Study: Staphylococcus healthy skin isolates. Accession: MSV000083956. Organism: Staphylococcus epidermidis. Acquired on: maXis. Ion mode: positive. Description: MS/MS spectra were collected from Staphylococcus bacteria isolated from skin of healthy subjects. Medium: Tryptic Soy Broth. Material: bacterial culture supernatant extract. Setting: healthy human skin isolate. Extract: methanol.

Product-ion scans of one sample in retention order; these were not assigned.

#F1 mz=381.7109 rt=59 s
Product m/z:
129.102 136.075 137.080 181.096 207.114 215.138 239.150 240.135 249.158 257.162 270.146 275.103 277.152 292.129 343.236 351.167 380.186 381.708
Height:
18 100 12 29 11 50 20 17 13 10 8 8 13 40 10 8 26 61

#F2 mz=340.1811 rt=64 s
Product m/z:
101.071 110.071 147.076 147.114 159.077 227.104 244.130 245.135 249.102 253.167 260.120 266.125 267.126 282.148 288.111 305.140 323.140 324.149
Height:
7 13 18 6 7 30 100 8 8 6 8 20 6 6 12 13 19 9

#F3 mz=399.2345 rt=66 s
Product m/z:
115.087 116.072 148.064 158.091 175.118 183.150 187.106 188.070 189.078 197.129 205.098 225.127 230.116 271.172 332.150 339.205 366.170 399.234
Height:
2 6 2 10 10 2 2 11 2 9 15 2 3 3 2 2 2 100

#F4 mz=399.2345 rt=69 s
Product m/z:
113.072 116.067 148.059 157.077 158.092 175.118 188.070 189.074 197.128 198.126 205.096 215.144 271.173 311.201 332.152 340.198 382.200 399.234
Height:
2 2 4 2 14 9 17 3 13 2 9 3 4 2 3 2 2 100

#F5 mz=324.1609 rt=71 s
Product m/z:
112.084 120.082 183.118 193.129 201.125 207.110 213.091 215.154 219.148 229.155 235.115 245.144 255.055 272.139 301.159 322.155 322.173 324.160
Height:
19 31 17 16 16 18 16 16 23 60 22 17 17 100 30 19 20 37

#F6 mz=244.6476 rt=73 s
Product m/z:
86.095 104.050 106.139 114.079 129.105 130.090 134.053 141.065 147.076 147.115 183.110 198.140 203.083 217.127 226.119 226.153 243.054 243.139
Height:
69 97 39 40 57 38 42 48 51 100 46 42 44 54 41 48 39 48

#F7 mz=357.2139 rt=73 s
Product m/z:
133.057 148.065 171.115 181.100 183.155 185.095 199.105 199.179 211.103 225.127 226.119 227.176 242.152 243.139 244.127 246.129 339.196 357.216
Height:
11 13 12 13 14 9 10 24 11 11 11 35 88 13 19 12 16 100

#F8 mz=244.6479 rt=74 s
Product m/z:
100.041 101.111 104.053 112.086 129.079 129.106 130.094 132.100 147.079 154.076 170.038 181.098 183.155 210.134 217.132 226.143 226.163 229.104
Height:
29 28 34 30 33 63 49 29 43 31 44 37 35 28 100 35 59 35

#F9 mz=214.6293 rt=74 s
Product m/z:
84.046 112.087 115.075 116.066 116.093 130.047 131.054 142.118 143.113 157.125 169.143 171.110 183.152 187.142 197.131 201.147 206.121 213.122
Height:
33 18 43 19 19 100 24 22 22 40 22 33 26 25 26 20 19 80

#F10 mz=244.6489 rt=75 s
Product m/z:
84.077 86.092 129.103 130.068 130.085 146.062 175.120 181.092 183.152 187.073 187.998 199.149 201.097 201.127 217.133 220.161 229.123 243.138
Height:
59 99 100 38 45 51 29 50 40 32 31 29 39 39 65 34 47 46

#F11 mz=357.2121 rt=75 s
Product m/z:
129.102 133.056 171.058 183.114 184.095 208.104 209.091 215.134 226.113 227.110 227.169 242.111 242.149 243.115 244.133 339.217 340.183 357.216
Height:
20 26 13 16 18 30 14 17 13 15 15 17 100 20 16 14 16 77

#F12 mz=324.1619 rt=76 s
Product m/z:
173.128 183.151 184.153 200.146 205.102 219.124 219.143 227.112 229.155 235.108 247.144 271.154 272.137 292.167 295.131 301.158 315.204 322.178
Height:
15 35 14 16 10 13 11 11 67 12 10 10 100 13 10 25 12 15

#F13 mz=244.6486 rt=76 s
Product m/z:
86.098 104.052 118.091 147.078 148.056 158.121 171.081 183.118 183.147 200.147 211.145 217.104 217.132 226.121 226.156 227.140 229.118 243.140
Height:
96 83 38 88 41 46 37 34 39 53 37 43 82 58 100 36 57 38

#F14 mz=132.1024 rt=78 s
Product m/z:
85.091 86.089 87.102 132.100
Height:
10 25 18 100

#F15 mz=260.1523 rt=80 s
Product m/z:
84.038 104.051 110.076 120.082 129.103 130.052 144.080 159.089 167.083 171.114 172.110 197.164 201.118 213.092 227.102 231.160 244.122 245.091
Height:
27 16 15 40 30 46 23 27 48 15 14 15 22 31 28 18 32 100

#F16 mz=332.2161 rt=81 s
Product m/z:
120.065 173.094 185.161 187.104 187.147 199.184 201.088 203.138 213.157 215.140 217.120 219.132 227.178 296.160 314.209 316.193 330.205 332.213
Height:
60 67 35 56 100 62 49 36 38 58 99 39 86 34 35 56 85 51

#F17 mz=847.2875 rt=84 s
Product m/z:
187.113 229.159 241.082 244.129 258.104 285.123 310.105 328.115 428.252 442.254 444.249 445.254 474.195 582.333 588.307 603.212 808.002 847.283
Height:
16 44 18 98 17 15 24 14 26 16 71 27 18 35 26 14 92 100

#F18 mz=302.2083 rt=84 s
Product m/z:
86.092 116.073 130.052 130.094 132.103 171.049 185.165 189.122 190.119 213.129 213.160 223.073 227.173 228.124 229.040 241.147 244.185 300.185
Height:
7 14 8 8 27 10 28 11 9 8 100 8 8 8 7 9 10 8

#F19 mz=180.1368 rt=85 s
Product m/z:
86.097 129.103 130.070 130.103 132.104 133.085 135.086 153.135 162.082
Height:
100 98 78 17 72 67 58 48 74

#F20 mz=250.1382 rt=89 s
Product m/z:
86.098 102.053 103.060 110.074 120.081 121.088 156.075 186.130 205.075 219.128 219.154 220.163 223.156 228.136 234.090 235.116 244.128 247.145
Height:
9 30 8 21 100 11 18 9 7 10 11 11 8 7 7 32 7 24

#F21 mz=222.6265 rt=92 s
Product m/z:
84.043 98.064 102.059 115.087 116.068 116.091 130.050 131.057 166.125 173.128 178.087 181.081 185.165 199.107 201.126 202.133 213.161
Height:
19 8 6 23 6 5 100 9 12 54 7 4 6 9 24 4 11

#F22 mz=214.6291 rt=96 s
Product m/z:
84.044 86.097 102.058 115.086 130.023 130.049 131.050 143.118 147.076 157.132 166.125 181.101 183.151 185.128 186.134 199.104 206.112 213.125
Height:
32 4 11 33 9 100 6 5 12 33 10 6 9 34 14 8 8 16

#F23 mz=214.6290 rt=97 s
Product m/z:
84.044 86.094 115.089 130.049 131.055 147.076 157.089 157.137 185.129 199.112 213.125
Height:
25 10 29 100 12 6 4 23 31 5 7

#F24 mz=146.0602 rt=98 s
Product m/z:
145.028 145.971 146.012 146.059 146.128
Height:
3 2 18 100 5

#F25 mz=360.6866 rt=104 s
Product m/z:
110.070 116.070 129.104 135.050 166.058 176.116 189.129 197.101 199.177 207.156 226.124 227.174 244.128 251.149 253.130 358.190 359.163 360.684
Height:
40 100 40 17 11 22 12 12 16 12 14 34 31 22 13 12 15 67

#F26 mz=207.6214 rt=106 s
Product m/z:
84.045 86.063 101.073 111.909 115.088 130.011 130.050 131.050 143.117 144.105 147.071 162.052 171.106 179.043 181.092 189.072 199.106 206.021
Height:
25 5 5 6 20 11 100 9 34 4 12 8 9 5 6 13 4 5

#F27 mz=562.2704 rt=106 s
Product m/z:
185.091 197.129 215.101 217.083 219.138 223.110 234.112 244.131 245.076 322.176 331.163 344.146 348.136 358.158 559.275 559.317 560.290 562.271
Height:
10 10 13 7 7 8 6 20 15 13 52 16 7 10 8 9 15 100

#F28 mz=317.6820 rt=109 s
Product m/z:
86.094 102.054 116.072 129.102 130.050 136.075 147.076 173.130 199.180 201.122 227.101 227.174 244.129 245.128 247.141 256.166 292.161 317.681
Height:
18 14 34 46 20 72 22 28 50 25 33 44 100 13 16 22 31 48

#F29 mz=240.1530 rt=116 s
Product m/z:
86.064 86.097 93.043 110.071 156.076 166.061 179.143 191.133 197.130 199.178 200.184 207.127 211.147 223.165 227.176 234.128 235.117 236.118
Height:
6 47 6 33 100 22 7 7 11 60 11 13 10 8 25 8 47 11

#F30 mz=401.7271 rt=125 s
Product m/z:
84.080 129.102 147.076 173.091 181.134 183.147 217.122 227.105 233.128 244.130 245.128 247.146 271.215 281.195 299.208 300.215 396.260 401.727
Height:
6 8 10 7 7 8 6 15 7 100 13 5 5 5 40 7 5 7

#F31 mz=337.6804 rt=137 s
Product m/z:
130.051 143.118 144.123 147.078 171.113 172.116 227.104 233.129 244.130 245.134 261.125 268.169
Height:
5 76 7 9 49 5 9 14 100 11 10 4

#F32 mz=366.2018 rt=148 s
Product m/z:
116.072 129.107 133.061 134.058 147.117 166.086 167.082 196.108 201.122 215.087 226.154 229.148 244.161 249.103 253.100 253.128 340.138 366.197
Height:
52 30 24 31 38 40 55 30 48 73 32 41 98 29 55 70 25 100

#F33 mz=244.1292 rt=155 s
Product m/z:
130.041 132.106 147.076 148.086 172.119 197.134 225.109 244.133
Height:
8 8 10 13 10 6 9 100

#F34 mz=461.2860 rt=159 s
Product m/z:
110.073 169.133 178.136 183.147 197.125 205.096 223.155 229.155 230.160 245.124 251.150 252.157 263.140 360.188 361.193 433.301 459.256 461.287
Height:
20 9 12 8 10 9 34 100 12 9 51 11 30 14 9 7 37 96

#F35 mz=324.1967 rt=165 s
Product m/z:
110.071 116.071 117.073 166.060 169.130 181.111 185.169 192.077 209.103 210.102 211.110 213.153 233.132 233.144 244.128 261.133 279.144 322.185
Height:
9 100 7 8 5 14 6 8 58 9 6 8 5 5 22 6 8 34

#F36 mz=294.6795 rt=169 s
Product m/z:
86.098 110.073 116.072 117.070 120.078 122.071 132.107 166.087 181.096 183.143 190.134 202.004 219.140 235.155 236.138 263.148 264.100 264.155
Height:
9 5 100 7 8 10 4 4 5 9 4 4 5 47 6 78 6 12

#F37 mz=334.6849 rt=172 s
Product m/z:
86.096 115.082 167.085 174.129 183.151 184.110 195.079 201.125 202.109 202.129 212.104 229.121 229.154 230.150 261.163 264.139 267.143 309.153
Height:
14 5 18 11 6 11 11 100 8 16 46 29 58 10 6 10 6 8

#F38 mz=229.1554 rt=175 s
Product m/z:
116.074 155.045 166.042 188.092 200.140 211.088 229.158
Height:
14 13 5 18 14 7 100

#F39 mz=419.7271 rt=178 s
Product m/z:
183.148 213.085 217.131 230.114 231.111 245.129 252.139 337.224 365.222 399.202
Height:
7 9 5 100 9 9 9 12 11 6

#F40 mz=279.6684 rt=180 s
Product m/z:
120.081 121.085 166.086 167.091 167.121 169.135 171.148 172.149 182.113 183.129 195.115 197.129 199.145 200.147 201.120 263.136 264.135
Height:
100 11 66 7 7 9 37 7 9 15 7 13 34 9 4 12 5

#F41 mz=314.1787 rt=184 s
Product m/z:
86.092 116.052 116.069 127.091 132.108 155.080 171.113 172.114 217.134 218.134 229.131 229.156 245.129 246.133 252.133 302.148 303.156 314.182
Height:
10 5 9 7 5 6 7 5 100 14 5 10 69 8 9 8 9 6

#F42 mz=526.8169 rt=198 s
Product m/z:
155.081 169.129 171.115 171.150 183.151 185.126 215.135 229.156 230.156 284.194 302.146 376.228 413.233 425.214 442.269 523.324 524.305 526.816
Height:
11 7 4 7 8 7 8 100 10 8 5 5 5 11 6 5 5 38

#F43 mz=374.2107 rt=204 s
Product m/z:
116.062 124.084 124.114 167.114 172.119 181.134 182.129 209.122 213.123 214.123 229.155 261.124 326.207 327.215
Height:
5 4 7 14 5 12 6 9 29 8 12 6 100 10

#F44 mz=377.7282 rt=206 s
Product m/z:
116.070 143.120 169.132 170.136 183.154 197.128 198.127 225.174 229.154 230.158 263.139 264.147 265.163 282.190 290.144 296.199 344.189 360.191
Height:
23 8 9 9 8 26 9 9 100 17 10 9 10 18 32 15 9 11

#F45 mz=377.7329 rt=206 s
Product m/z:
116.072 183.150 195.153 197.129 225.168 227.101 229.155 230.157 240.167 263.141 265.164 282.189 283.205 284.203 290.142 291.143 296.198 360.183
Height:
23 5 10 11 9 7 100 15 5 9 5 24 7 6 18 6 8 9

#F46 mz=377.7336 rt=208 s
Product m/z:
116.073 132.097 166.088 175.112 183.141 195.146 197.103 227.115 229.155 230.162 237.168 248.143 254.186 263.140 265.153 282.193 290.145 360.200
Height:
17 5 6 6 8 16 12 5 100 12 7 8 6 7 7 16 14 5

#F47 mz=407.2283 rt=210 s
Product m/z:
102.051 116.035 116.054 116.073 120.081 134.044 137.110 165.096 193.097 194.097 207.188 215.139 216.144 217.117 221.131 229.154 234.128 309.026
Height:
6 6 8 8 7 9 5 7 46 5 5 100 15 5 5 10 5 5

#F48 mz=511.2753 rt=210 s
Product m/z:
116.072 120.065 171.148 199.148 217.134 226.114 229.155 244.127 245.018 245.115 255.133 283.131 342.181 343.173 360.205 396.208 455.268 511.271
Height:
41 15 20 18 25 14 26 23 13 100 12 48 21 14 12 49 12 36

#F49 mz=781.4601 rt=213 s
Product m/z:
172.073 204.099 211.141 216.133 217.134 229.158 230.114 245.106 245.130 267.141 285.158 326.205 455.264 583.328 614.850 694.000 778.419 779.388
Height:
55 36 26 24 40 100 46 30 46 34 41 35 52 26 29 31 25 25

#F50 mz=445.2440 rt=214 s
Product m/z:
136.077 173.131 201.124 217.138 229.156 230.160 235.144 236.147 240.167 245.129 246.130 263.140 286.180 360.189 383.226 384.234 399.206 400.204
Height:
45 11 9 21 100 12 96 11 8 19 7 89 20 8 64 16 34 12

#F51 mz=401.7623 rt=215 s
Product m/z:
116.070 166.057 190.137 211.149 221.106 223.151 229.154 230.158 234.127 244.124 251.113 251.151 252.152 261.135 279.147 364.238 376.185
Height:
10 6 5 6 4 6 100 12 6 5 4 35 10 7 4 19 9

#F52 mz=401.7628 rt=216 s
Product m/z:
116.070 166.063 221.107 229.153 230.160 233.135 234.125 241.002 244.129 249.096 251.149 252.147 261.132 362.180 364.227 366.253 376.193 384.143
Height:
17 12 8 100 12 8 12 6 10 13 49 7 10 8 17 7 17 7

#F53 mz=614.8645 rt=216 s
Product m/z:
116.067 148.060 172.072 183.148 187.108 201.125 204.097 212.095 215.143 229.154 244.129 245.114 257.157 300.193 344.185 345.175 365.204 613.343
Height:
41 25 65 53 33 32 47 24 38 80 48 100 23 31 40 24 24 27

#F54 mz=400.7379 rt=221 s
Product m/z:
86.101 116.072 117.075 118.090 120.082 154.091 183.147 215.147 230.158 241.114 244.123 245.178 250.095 252.085 283.149 334.190 362.156 362.189
Height:
16 100 11 8 15 9 13 11 13 11 13 9 8 9 8 10 9 29

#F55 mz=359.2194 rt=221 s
Product m/z:
116.070 132.102 133.055 166.095 188.043 200.140 229.152 233.151 249.131 251.160 257.162 261.136 277.129 277.172 279.141 297.130 325.249 341.172
Height:
31 22 22 21 19 25 100 19 23 37 19 21 22 24 35 30 20 30

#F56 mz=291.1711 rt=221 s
Product m/z:
95.063 177.138 178.085 179.096 223.104 269.151 272.171 289.128
Height:
20 11 100 25 8 11 16 13

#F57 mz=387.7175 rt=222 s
Product m/z:
116.067 118.086 166.091 186.097 197.104 199.124 199.145 203.115 215.118 229.155 230.151 244.134 245.139 272.164 274.133 285.139 302.158 385.167
Height:
22 9 11 9 11 11 10 14 21 100 12 10 19 11 11 11 19 8

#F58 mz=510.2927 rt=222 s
Product m/z:
116.072 132.105 171.144 183.147 229.129 229.159 244.127 245.114 254.146 282.143 283.140 335.155 344.178 367.234 368.240 395.230 396.230 510.300
Height:
39 15 9 15 11 24 12 20 10 100 18 10 10 27 10 78 26 26

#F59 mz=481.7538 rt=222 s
Product m/z:
116.072 120.082 143.117 170.136 171.114 197.128 200.144 213.161 215.141 217.133 223.107 227.100 229.153 245.130 326.206 328.214 360.199 471.228
Height:
86 43 32 22 25 29 33 26 25 26 25 35 100 57 23 23 25 26

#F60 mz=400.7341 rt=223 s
Product m/z:
116.073 117.071 118.073 150.063 177.135 205.096 213.163 215.137 228.114 229.155 230.163 238.061 244.127 316.157 334.144 362.176 373.188 398.147
Height:
100 20 21 22 20 20 21 26 21 29 43 21 20 27 23 39 25 28
